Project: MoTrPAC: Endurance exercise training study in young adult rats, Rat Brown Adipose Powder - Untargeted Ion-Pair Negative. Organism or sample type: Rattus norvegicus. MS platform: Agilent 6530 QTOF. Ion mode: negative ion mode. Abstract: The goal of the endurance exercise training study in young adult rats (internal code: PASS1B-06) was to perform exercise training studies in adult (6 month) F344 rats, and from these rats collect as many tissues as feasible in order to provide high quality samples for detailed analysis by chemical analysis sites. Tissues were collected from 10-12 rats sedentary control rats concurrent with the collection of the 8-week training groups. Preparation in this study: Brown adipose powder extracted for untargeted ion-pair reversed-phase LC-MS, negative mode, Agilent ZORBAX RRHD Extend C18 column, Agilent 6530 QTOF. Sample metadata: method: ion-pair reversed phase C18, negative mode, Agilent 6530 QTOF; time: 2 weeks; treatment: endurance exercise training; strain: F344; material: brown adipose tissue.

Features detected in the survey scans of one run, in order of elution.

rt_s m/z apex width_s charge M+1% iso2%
861 1192.008 3.0e3 34 - - -
861 1068.009 3.0e3 25 - - -
861 989.998 2.9e3 25 - - -
861 994.211 2.7e3 7 - - -
861 329.194 2.7e3 4 - - -
861 1027.999 2.7e3 33 - - -
861 1014.989 2.7e3 31 - - -
861 1036.004 2.6e3 32 - - -
861 573.289 2.6e3 25 - - -
861 1046.990 2.5e3 10 - - -
861 1018.005 2.5e3 28 - - -
861 977.997 2.4e3 19 - - -
861 951.996 2.4e3 32 - - -
861 527.294 2.3e3 4 - - -
861 927.991 2.3e3 36 - - -
862 983.970 4.3e3 32 - - -
862 744.923 4.0e3 5 - - -
862 1110.005 3.4e3 36 - - -
862 1124.006 3.3e3 31 - - -
862 1056.004 3.1e3 36 - - -
862 1048.002 3.0e3 37 1 96 -
862 1074.993 2.8e3 29 - - -
862 1066.993 2.7e3 16 - - -
862 1084.014 2.6e3 12 - - -
862 945.994 2.5e3 34 - - -
862 1008.987 2.3e3 18 - - -
862 955.998 2.2e3 38 1 80 -
863 538.277 3.6e3 6 - - -
863 1112.999 3.3e3 27 - - -
863 1170.013 3.2e3 29 - - -
863 1198.011 3.0e3 27 - - -
863 1098.008 3.0e3 33 - - -
863 1100.004 3.0e3 25 - - -
863 1102.007 2.9e3 40 - - -
863 1005.999 2.8e3 39 - - -
863 1030.000 2.7e3 39 - - -
863 560.258 2.6e3 9 - - -
863 62.986 2.1e3 45 - - -
864 435.086 8.4e3 4 - - -
864 605.033 7.3e3 4 - - -
864 690.006 6.1e3 4 - - -
864 520.059 6.0e3 5 - - -
864 774.982 5.8e3 4 - - -
864 859.959 4.9e3 4 - - -
864 1174.008 3.4e3 26 - - -
864 1168.013 3.1e3 37 - - -
864 1058.991 3.0e3 13 1 100 -
864 1007.998 2.9e3 33 - - -
864 1020.002 2.9e3 39 - - -
864 925.162 2.6e3 4 - - -
864 998.004 2.6e3 37 - - -
864 1001.998 2.5e3 42 - - -
864 933.996 2.5e3 28 - - -
864 1095.107 2.1e3 4 - - -
865 440.141 4.4e3 5 1 28 -
865 1088.005 3.5e3 25 - - -
865 1096.003 3.3e3 27 - - -
865 1072.006 3.3e3 37 - - -
865 1054.004 3.1e3 35 - - -
865 1046.006 3.0e3 25 - - -
865 397.122 3.0e3 4 - - -
865 1136.008 3.0e3 29 - - -
865 1024.000 2.9e3 16 - - -
865 1140.007 2.9e3 40 - - -
865 1151.007 2.8e3 15 - - -
865 1130.010 2.7e3 43 - - -
865 1187.007 2.7e3 18 1 110 -
865 977.978 2.5e3 15 - - -
865 384.114 2.3e3 7 - - -
866 503.294 7.8e3 5 1 38 -
866 566.289 3.2e3 4 - - -
866 1067.998 3.2e3 15 - - -
866 1120.003 3.0e3 27 - - -
866 1044.001 3.0e3 33 - - -
866 970.215 3.0e3 7 - - -
866 1025.999 2.8e3 36 - - -
866 1158.013 2.8e3 44 - - -
866 1082.004 2.8e3 19 - - -
866 1018.271 2.8e3 8 - - -
866 991.987 2.6e3 21 - - -
866 957.998 2.6e3 33 - - -
867 948.233 1.1e4 6 1 48 23
867 1042.137 4.5e3 7 1 36 -
867 132.919 3.9e3 50 - - -
867 1194.012 3.4e3 34 - - -
867 1106.005 3.3e3 25 - - -
867 1118.005 3.2e3 36 - - -
867 1160.008 3.2e3 39 - - -
867 1080.008 3.2e3 37 - - -
867 1142.007 3.0e3 29 - - -
867 1138.010 3.0e3 40 - - -
867 1016.000 3.0e3 24 - - -
867 1156.009 2.9e3 30 - - -
867 1122.008 2.9e3 33 - - -
867 1108.007 2.9e3 37 1 82 -
867 1176.013 2.9e3 42 - - -
867 1182.011 2.9e3 36 - - -
867 1180.007 2.9e3 34 - - -
867 648.309 2.8e3 5 - - -
867 987.996 2.7e3 36 - - -
867 972.000 2.5e3 37 - - -
867 1000.001 2.3e3 40 - - -
867 953.997 2.1e3 17 1 73 -
868 891.963 8.4e3 11 1 31 22
868 1061.911 6.9e3 6 - - -
868 617.269 6.2e3 7 1 39 30
868 309.140 5.5e3 10 - - -
868 872.191 5.5e3 6 1 48 -
868 702.243 5.3e3 7 1 45 21
868 957.164 5.1e3 6 1 39 -
868 1127.110 4.0e3 8 1 45 -
868 595.288 3.7e3 7 - - -
868 1057.995 3.2e3 22 - - -
868 1011.991 2.8e3 9 - - -
868 963.992 2.5e3 33 - - -
868 586.306 2.4e3 16 - - -
869 503.360 7.9e3 5 - - -
869 787.218 7.4e3 7 1 34 -
869 976.939 7.2e3 12 - - -
869 1146.883 4.8e3 10 - - -
869 379.140 3.4e3 9 - - -
869 1034.002 3.0e3 34 - - -
869 1052.004 3.0e3 36 - - -
869 1166.011 2.9e3 31 - - -
869 995.992 2.8e3 12 1 57 -
869 985.998 2.8e3 33 - - -
869 981.989 2.7e3 20 - - -
869 993.999 2.6e3 30 - - -
869 585.324 2.2e3 22 - - -
870 389.295 5.5e3 35 - - -
870 494.275 4.2e3 13 - - -
870 494.309 3.8e3 30 - - -
870 472.321 3.8e3 5 - - -
870 1132.000 3.2e3 11 - - -
870 1148.011 3.1e3 36 - - -
870 969.995 2.8e3 20 - - -
870 1013.997 2.7e3 24 - - -
870 402.280 2.3e3 35 - - -
870 951.985 2.3e3 7 - - -
871 1196.025 2.6e3 23 - - -
872 1164.012 2.9e3 30 - - -
872 868.032 2.3e3 6 - - -
872 493.319 2.1e3 16 - - -
873 1044.292 1.0e4 7 1 45 -
873 564.293 7.5e3 6 - - -
873 388.231 6.4e3 5 - - -
873 586.282 4.3e3 4 - - -
873 1066.275 3.1e3 8 - - -
873 730.592 2.1e3 13 - - -
874 581.313 6.0e3 6 - - -
874 489.351 4.4e3 19 - - -
874 498.326 3.3e3 5 - - -
875 768.209 8.2e3 5 - - -
875 853.184 6.4e3 5 - - -
875 974.257 5.0e3 8 1 41 -
875 938.156 4.3e3 5 - - -
875 1108.098 3.3e3 6 - - -
875 1023.130 2.7e3 6 - - -
876 611.364 4.6e3 11 1 55 -
876 283.253 2.3e3 12 - - -
877 1160.919 3.6e3 11 - - -
877 283.229 3.1e3 6 - - -
877 592.308 2.7e3 5 - - -
878 505.332 8.0e3 6 1 28 -
878 905.983 7.9e3 6 - - -
878 227.195 7.0e3 4 - - -
878 745.446 6.8e3 4 1 59 -
878 990.966 5.7e3 14 - - -
878 527.311 4.3e3 5 - - -
878 754.502 3.6e3 4 1 48 -
878 737.416 3.4e3 6 - - -
878 822.014 3.3e3 12 - - -
878 767.430 3.1e3 6 - - -
878 1184.018 2.9e3 8 - - -
878 920.312 2.8e3 4 - - -
879 900.237 8.5e3 11 - - -
879 280.155 3.0e3 10 - - -
879 752.479 2.9e3 7 1 49 -
879 374.155 2.8e3 7 - - -
879 1071.191 2.6e3 7 - - -
879 483.114 2.6e3 7 - - -
879 1156.160 2.4e3 7 1 45 -
880 303.158 4.2e3 4 - - -
880 494.321 3.5e3 10 - - -
880 554.440 2.6e3 4 - - -
880 558.417 2.3e3 6 - - -
881 323.161 4.8e3 13 1 28 -
881 1020.310 4.5e3 7 1 40 -
881 486.866 3.3e3 6 - - -
881 906.995 2.7e3 13 - - -
882 821.012 1.1e4 13 - - -
882 199.167 1.1e4 6 - - -
882 1000.286 9.6e3 7 1 52 22
882 393.165 7.1e3 6 1 23 -
882 985.212 6.7e3 9 1 52 28
882 1070.194 5.4e3 6 - - -
882 734.398 5.3e3 5 1 44 -
882 824.538 5.0e3 8 1 55 -
882 901.242 3.9e3 8 1 62 -
882 494.285 3.8e3 15 - - -
